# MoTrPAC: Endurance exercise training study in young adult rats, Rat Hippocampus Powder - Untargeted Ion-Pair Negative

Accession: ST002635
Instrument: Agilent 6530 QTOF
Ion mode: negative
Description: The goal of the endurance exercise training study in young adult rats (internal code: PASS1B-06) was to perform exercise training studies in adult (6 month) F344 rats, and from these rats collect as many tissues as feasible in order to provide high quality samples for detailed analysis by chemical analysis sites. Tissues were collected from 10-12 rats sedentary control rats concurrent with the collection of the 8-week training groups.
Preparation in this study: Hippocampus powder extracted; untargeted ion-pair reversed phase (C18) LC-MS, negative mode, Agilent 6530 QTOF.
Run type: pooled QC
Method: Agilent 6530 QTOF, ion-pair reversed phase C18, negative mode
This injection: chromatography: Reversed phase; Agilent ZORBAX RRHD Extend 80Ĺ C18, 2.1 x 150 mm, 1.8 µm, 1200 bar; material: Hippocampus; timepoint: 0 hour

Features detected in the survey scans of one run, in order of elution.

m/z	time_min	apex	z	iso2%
1191.173	1.45	3.4e3	-	-
981.021	1.45	3.3e3	-	-
986.126	1.45	2.9e3	1	-
925.106	1.45	2.6e3	1	-
1066.124	1.45	2.4e3	1	-
1051.948	1.45	1.8e3	-	-
915.159	1.45	1.6e3	-	-
318.987	1.45	1.4e3	-	-
982.994	1.45	1.2e3	-	-
985.123	1.45	1.1e3	-	-
1106.076	1.45	1.0e3	-	-
1072.137	1.46	2.1e3	-	-
1148.123	1.46	1.1e3	-	-
116.073	1.46	1.1e3	-	-
173.010	1.46	1.0e3	-	-
784.089	1.48	2.8e3	1	-
314.028	1.48	2.5e3	-	-
947.090	1.48	2.4e3	1	-
643.069	1.48	2.3e3	1	-
969.071	1.48	1.4e3	-	-
826.135	1.48	1.3e3	-	-
665.051	1.48	1.2e3	-	-
1152.136	1.48	1.1e3	-	-
832.145	1.48	1.1e3	-	-
931.117	1.50	1.9e3	-	-
989.135	1.50	1.5e3	-	-
790.099	1.51	2.5e3	-	-
810.164	1.51	2.1e3	1	-
1114.182	1.51	1.3e3	-	-
174.041	1.53	2.1e3	-	-
1088.106	1.53	2.1e3	1	24
967.152	1.53	1.6e3	-	-
806.070	1.53	1.5e3	-	-
1130.154	1.53	1.5e3	-	-
486.080	1.53	1.5e3	-	-
1110.088	1.55	1.2e3	-	-
768.117	1.56	4.4e3	-	-
272.933	1.56	1.2e3	-	-
239.937	1.58	3.3e3	-	-
685.115	1.58	1.1e3	-	-
444.032	1.61	4.6e3	-	-
303.013	1.61	3.7e3	-	-
704.088	1.61	3.6e3	1	-
585.050	1.61	3.1e3	1	-
1149.126	1.61	2.7e3	1	-
742.038	1.61	2.5e3	1	-
883.060	1.61	2.3e3	1	-
1127.144	1.61	2.1e3	-	-
1024.076	1.61	1.9e3	-	-
748.052	1.61	1.8e3	-	-
1126.059	1.61	1.3e3	-	-
1008.107	1.63	3.5e3	1	-
726.070	1.63	3.1e3	-	-
460.004	1.63	2.7e3	-	-
905.041	1.63	2.3e3	1	-
1030.091	1.63	1.8e3	-	-
1064.027	1.63	1.3e3	-	-
923.010	1.63	1.2e3	-	-
786.003	1.63	1.2e3	-	-
901.026	1.63	1.1e3	-	-
867.088	1.65	3.4e3	-	-
1187.080	1.65	2.7e3	-	-
601.021	1.65	2.6e3	-	-
1046.059	1.65	2.3e3	1	-
623.004	1.65	2.3e3	-	-
764.022	1.65	2.2e3	-	-
1171.107	1.65	2.0e3	1	-
1165.096	1.65	1.7e3	1	-
1068.043	1.65	1.4e3	-	-
910.139	1.65	1.1e3	-	-
1086.007	1.65	1.1e3	-	-
1193.092	1.65	1.1e3	-	-
618.989	1.65	1.0e3	-	-
889.071	1.66	1.7e3	-	-
466.014	1.66	1.6e3	-	-
481.986	1.66	1.5e3	-	-
927.023	1.66	1.3e3	-	-
383.097	1.68	2.6e3	-	-
770.037	1.68	1.4e3	-	-
644.987	1.68	1.0e3	-	-
607.033	1.70	1.9e3	-	-
779.992	1.70	1.1e3	-	-
243.063	1.75	1.2e3	-	-
111.020	1.76	2.0e3	-	-
117.929	1.78	2.2e3	-	-
283.264	1.80	1.3e3	-	-
375.133	1.80	1.2e3	-	-
406.008	1.80	1.1e3	-	-
306.033	1.80	1.1e3	-	-
230.047	1.81	1.8e3	-	-
148.044	1.81	1.7e3	-	-
470.041	1.81	1.4e3	-	-
118.927	1.81	1.3e3	-	-
255.233	1.81	1.2e3	-	-
319.077	1.83	1.6e3	-	-
194.905	1.83	1.3e3	-	-
646.001	1.83	1.1e3	-	-
483.991	1.83	1.1e3	-	-
388.037	1.85	1.2e3	-	-
570.011	1.85	1.1e3	-	-
477.066	1.85	1.1e3	-	-
470.037	1.85	1.0e3	-	-
141.017	1.86	1.9e3	-	-
562.988	1.88	1.1e3	-	-
456.995	1.90	1.1e3	-	-
638.975	1.93	1.6e3	-	-
374.993	1.93	1.1e3	-	-
620.997	1.93	1.1e3	-	-
217.854	1.93	1.0e3	-	-
457.000	1.95	1.5e3	-	-
474.965	1.95	1.4e3	-	-
538.999	1.96	1.3e3	-	-
574.946	1.96	1.2e3	-	-
672.941	1.98	1.0e3	-	-
414.979	1.98	1.0e3	-	-
397.005	2.00	2.3e3	-	-
556.972	2.01	1.8e3	-	-
496.978	2.01	1.7e3	-	-
558.973	2.01	1.4e3	-	-
490.965	2.01	1.3e3	-	-
642.998	2.01	1.1e3	-	-
234.957	2.03	2.1e3	-	-
480.985	2.03	1.7e3	-	-
474.969	2.03	1.3e3	-	-
656.950	2.03	1.1e3	-	-
463.012	2.05	1.7e3	-	-
606.931	2.05	1.1e3	-	-
592.943	2.05	1.0e3	-	-
479.008	2.06	1.5e3	-	-
574.956	2.06	1.5e3	-	-
299.007	2.08	1.2e3	-	-
566.986	2.08	1.2e3	-	-
381.009	2.08	1.1e3	-	-
561.011	2.08	1.1e3	-	-
135.031	2.10	3.0e3	-	-
293.052	2.10	1.4e3	-	-
1038.934	2.13	1.6e3	-	-
409.130	2.20	1.5e3	-	-
124.008	2.20	1.4e3	-	-
420.058	2.20	1.0e3	-	-
180.066	2.21	3.8e3	-	-
530.185	2.21	1.4e3	-	-
568.225	2.21	1.3e3	-	-
486.221	2.23	1.6e3	-	-
480.201	2.23	1.5e3	-	-
250.952	2.23	1.3e3	-	-
491.133	2.23	1.2e3	-	-
459.117	2.23	1.2e3	-	-
612.193	2.23	1.1e3	-	-
333.143	2.25	2.1e3	-	-
325.041	2.26	1.3e3	-	-
452.084	2.28	1.8e3	-	-
114.935	2.33	1.5e3	-	-
552.058	2.33	1.3e3	-	-
424.139	2.35	1.2e3	-	-
370.080	2.36	1.8e3	-	-
617.114	2.36	1.5e3	-	-
700.224	2.36	1.2e3	-	-
423.082	2.36	1.1e3	-	-
512.227	2.38	3.0e3	-	-
365.169	2.38	2.6e3	-	-
541.131	2.38	2.5e3	-	-
612.202	2.38	2.0e3	-	-
742.395	2.38	1.5e3	-	-
694.206	2.38	1.4e3	-	-
576.156	2.38	1.4e3	-	-
784.288	2.38	1.2e3	-	-
676.233	2.38	1.2e3	-	-
417.067	2.38	1.2e3	-	-
118.929	2.38	1.1e3	-	-
535.110	2.38	1.1e3	-	-
547.150	2.38	1.1e3	-	-
115.921	2.38	1.0e3	-	-
430.224	2.40	4.6e3	-	-
441.153	2.40	3.6e3	-	-
289.184	2.40	3.1e3	-	-
430.077	2.40	3.1e3	-	-
589.320	2.40	3.0e3	-	-
359.150	2.40	2.7e3	-	-
583.300	2.40	2.3e3	-	-
130.088	2.40	2.3e3	-	-
459.127	2.40	2.2e3	-	-
607.292	2.40	2.1e3	-	-
601.272	2.40	1.9e3	-	-
665.303	2.40	1.7e3	-	-
595.340	2.40	1.6e3	-	-
662.189	2.40	1.6e3	-	-
536.219	2.40	1.5e3	-	-
530.199	2.40	1.5e3	-	-
212.090	2.40	1.5e3	-	-
623.133	2.40	1.4e3	-	-
569.188	2.40	1.4e3	-	-
517.139	2.40	1.4e3	-	-
689.296	2.40	1.3e3	-	-
529.176	2.40	1.3e3	-	-
465.146	2.40	1.3e3	-	-
543.126	2.40	1.2e3	-	-
725.174	2.40	1.2e3	-	-
611.176	2.40	1.2e3	-	-
539.130	2.40	1.2e3	-	-
461.123	2.40	1.1e3	-	-
621.132	2.40	1.1e3	-	-
436.243	2.41	5.2e3	-	-
549.216	2.41	4.0e3	1	-
558.163	2.41	3.3e3	-	-
518.246	2.41	3.0e3	-	-
696.276	2.41	2.8e3	-	-
402.159	2.41	2.7e3	-	-
714.248	2.41	2.5e3	-	-
567.191	2.41	2.4e3	-	-
720.267	2.41	2.3e3	-	-
442.262	2.41	2.3e3	-	-
631.220	2.41	2.1e3	-	-
447.172	2.41	2.1e3	-	-
523.157	2.41	2.0e3	-	-
643.173	2.41	2.0e3	-	-
490.096	2.41	1.9e3	-	-
448.194	2.41	1.9e3	-	-
796.254	2.41	1.6e3	-	-
716.244	2.41	1.6e3	-	-
470.056	2.41	1.5e3	-	-
688.187	2.41	1.4e3	-	-
454.215	2.41	1.4e3	-	-
722.266	2.41	1.3e3	-	-
665.158	2.41	1.3e3	-	-
524.264	2.41	1.3e3	-	-
649.193	2.41	1.3e3	-	-
645.170	2.41	1.3e3	1	-
377.123	2.41	1.3e3	-	-
671.324	2.41	1.2e3	-	-
432.075	2.41	1.2e3	-	-
689.136	2.41	1.0e3	-	-
676.136	2.41	1.0e3	-	-
854.169	2.41	1.0e3	-	-
561.171	2.43	4.2e3	1	62
130.944	2.43	3.4e3	-	-
478.142	2.43	3.0e3	-	-
625.202	2.43	2.6e3	-	-
702.293	2.43	2.3e3	-	-
594.231	2.43	2.2e3	-	-
564.183	2.43	1.9e3	-	-
99.926	2.43	1.8e3	-	-
132.924	2.43	1.7e3	-	-
543.199	2.43	1.7e3	-	-
555.237	2.43	1.7e3	-	-
600.250	2.43	1.6e3	-	-
683.276	2.43	1.5e3	-	-
703.084	2.43	1.5e3	-	-
867.324	2.43	1.4e3	-	-
412.115	2.43	1.4e3	-	-
538.120	2.43	1.2e3	-	-
605.159	2.43	1.2e3	-	-
647.181	2.43	1.1e3	-	-
640.163	2.43	1.1e3	-	-
572.100	2.45	1.9e3	-	-
546.042	2.45	1.5e3	-	-
560.145	2.45	1.4e3	-	-
472.125	2.46	2.7e3	-	-
117.929	2.46	1.7e3	-	-
699.115	2.46	1.5e3	-	-
574.099	2.46	1.3e3	-	-
628.041	2.46	1.3e3	-	-
612.044	2.46	1.2e3	-	-
674.136	2.46	1.2e3	-	-
446.066	2.46	1.1e3	-	-
554.127	2.48	2.6e3	-	-
576.110	2.48	2.1e3	-	-
512.080	2.48	1.7e3	-	-
134.047	2.48	1.6e3	-	-
536.058	2.48	1.4e3	-	-
110.025	2.48	1.4e3	-	-
656.171	2.48	1.3e3	-	-
342.988	2.48	1.3e3	-	-
509.114	2.49	2.7e3	1	-
441.006	2.49	2.6e3	-	-
540.042	2.49	2.0e3	-	-
401.052	2.51	3.2e3	-	-
543.051	2.51	2.6e3	1	63
416.016	2.51	1.9e3	-	-
451.982	2.51	1.6e3	-	-
516.991	2.51	1.3e3	-	-
710.046	2.51	1.2e3	-	-
591.121	2.51	1.2e3	-	-
534.963	2.51	1.2e3	-	-
407.067	2.51	1.1e3	-	-
423.033	2.53	3.0e3	-	-
325.065	2.53	2.4e3	-	-
483.055	2.53	1.6e3	-	-
347.048	2.53	1.2e3	-	-
429.050	2.53	1.1e3	-	-
585.103	2.53	1.0e3	-	-
505.036	2.54	1.9e3	1	-
540.973	2.54	1.5e3	-	-
523.007	2.54	1.4e3	-	-
558.958	2.54	1.4e3	-	-
443.003	2.54	1.2e3	-	-
656.948	2.54	1.2e3	-	-
538.982	2.56	1.6e3	-	-
456.995	2.58	1.4e3	-	-
255.232	2.58	1.2e3	-	-
576.940	2.59	1.4e3	-	-
558.967	2.59	1.3e3	-	-
511.951	2.59	1.3e3	-	-
720.969	2.59	1.1e3	-	-
638.970	2.61	1.5e3	-	-
374.992	2.63	1.4e3	-	-
640.967	2.63	1.1e3	-	-
732.931	2.64	1.0e3	1	-
616.921	2.64	1.0e3	-	-
463.012	2.66	2.0e3	-	-
562.984	2.66	1.1e3	-	-
714.960	2.66	1.1e3	-	-
545.013	2.68	1.3e3	-	-
580.984	2.68	1.2e3	-	-
392.965	2.68	1.1e3	-	-
814.930	2.68	1.0e3	-	-
217.003	2.69	2.3e3	-	-
574.945	2.69	1.5e3	-	-
674.939	2.71	1.0e3	-	-
480.984	2.73	2.0e3	-	-
510.933	2.73	1.1e3	-	-
476.964	2.74	1.1e3	-	-
1051.945	2.74	1.1e3	-	-
216.854	2.76	3.1e3	-	-
474.968	2.76	1.9e3	-	-
539.001	2.76	1.4e3	-	-
598.958	2.78	1.5e3	-	-
558.963	2.78	1.0e3	-	-
381.009	2.79	1.6e3	-	-
614.919	2.79	1.1e3	-	-
516.958	2.81	1.8e3	-	-
658.938	2.81	1.1e3	-	-
592.933	2.81	1.1e3	-	-
423.000	2.83	1.1e3	-	-
498.981	2.84	1.3e3	-	-
1037.931	2.86	3.8e3	-	-
516.955	2.89	1.5e3	-	-
217.854	2.89	1.2e3	-	-
534.921	2.89	1.2e3	-	-
422.996	2.94	1.2e3	-	-
129.061	2.98	1.2e3	-	-
587.003	3.04	1.1e3	-	-
59.014	3.06	1.3e3	-	-
159.940	3.14	1.3e3	-	-
1079.942	3.16	1.2e3	-	-
492.941	3.24	1.5e3	-	-
529.924	3.26	1.2e3	-	-
574.944	3.28	1.1e3	-	-
556.971	3.36	1.3e3	-	-
118.925	3.48	1.9e3	-	-
687.915	3.49	1.1e3	-	-
234.975	3.51	1.5e3	-	-
141.017	3.53	1.1e3	-	-
573.966	3.54	1.2e3	-	-
529.926	3.54	1.2e3	-	-
707.064	3.63	1.0e3	-	-
522.064	3.64	1.1e3	-	-
716.014	3.64	1.1e3	-	-
478.100	3.66	2.1e3	-	-
515.045	3.66	1.9e3	1	-
247.972	3.68	1.1e3	-	-
100.933	3.69	2.9e3	-	-
181.976	3.69	1.3e3	-	-
243.977	3.71	1.5e3	-	-
353.028	3.71	1.4e3	-	-
368.001	3.71	1.4e3	-	-
346.012	3.74	1.9e3	-	-
228.961	3.74	1.1e3	-	-
349.019	3.76	2.2e3	-	-
98.025	3.76	1.5e3	-	-
315.081	3.78	3.6e3	1	-
693.029	3.78	1.1e3	1	-
128.035	3.79	4.7e3	-	-
133.924	3.79	1.9e3	-	-
246.973	3.83	3.4e3	-	-
202.982	3.86	1.5e3	-	-
227.960	3.88	3.7e3	-	-
678.063	3.88	1.7e3	-	-
283.264	3.88	1.2e3	-	-
366.998	3.91	4.1e3	-	-
537.030	3.93	1.2e3	-	-
639.081	3.93	1.0e3	-	-
467.038	3.94	1.7e3	-	-
636.073	3.94	1.1e3	-	-
535.153	3.96	2.7e3	1	-
436.110	3.96	2.6e3	-	-
337.060	3.96	1.1e3	-	-
267.073	3.98	2.6e3	-	-
1079.941	4.01	1.6e3	1	-
440.026	4.01	1.1e3	-	-
529.923	4.06	1.1e3	-	-
134.894	4.07	1.1e3	-	-
1037.930	4.11	2.1e3	-	-
234.974	4.11	1.3e3	-	-
429.950	4.11	1.0e3	-	-
118.925	4.12	1.5e3	-	-
217.003	4.14	1.3e3	-	-
130.945	4.19	1.6e3	-	-
199.851	4.21	1.3e3	-	-
216.854	4.26	1.3e3	-	-
